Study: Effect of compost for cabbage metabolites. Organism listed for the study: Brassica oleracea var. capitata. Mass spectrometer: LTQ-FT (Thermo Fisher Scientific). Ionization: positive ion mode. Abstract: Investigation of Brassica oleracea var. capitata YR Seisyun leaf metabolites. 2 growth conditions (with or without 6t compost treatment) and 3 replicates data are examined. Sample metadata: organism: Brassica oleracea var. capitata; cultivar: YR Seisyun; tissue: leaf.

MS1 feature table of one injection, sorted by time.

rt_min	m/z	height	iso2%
3.54	550.851	8.7e3	-
3.54	812.404	8.6e3	-
3.54	550.836	7.5e3	-
3.54	822.410	6.7e3	-
3.56	551.352	3.1e4	-
3.56	405.209	2.4e4	-
3.56	304.646	2.0e4	-
3.56	377.041	1.8e4	78
3.56	657.266	1.8e4	-
3.56	1362.767	1.7e4	-
3.56	154.000	1.5e4	-
3.56	405.452	1.4e4	-
3.56	570.325	1.4e4	-
3.56	608.274	1.2e4	-
3.56	812.919	1.0e4	-
3.56	405.456	1.0e4	-
3.56	270.130	8.4e3	-
3.56	1103.636	7.6e3	-
3.74	1123.716	1.3e4	-
3.84	309.004	3.4e4	-
3.84	380.032	1.5e4	-
3.84	312.998	1.1e4	-
4.01	376.038	4.3e4	-
4.06	312.998	7.0e3	-
4.12	309.004	3.2e4	-
4.14	811.401	2.6e4	-
4.14	540.612	1.6e4	-
4.14	1101.615	1.1e4	-
4.14	818.398	8.8e3	-
4.14	377.041	8.6e3	-
4.14	304.644	7.9e3	-
4.14	405.210	7.8e3	-
4.14	153.998	7.1e3	-
4.29	265.954	2.7e4	-
4.29	380.032	1.4e4	-
4.49	311.002	1.7e4	-
4.53	235.178	3.8e4	-
4.59	265.953	4.4e4	-
4.59	267.950	3.9e4	-
4.59	609.238	3.6e4	-
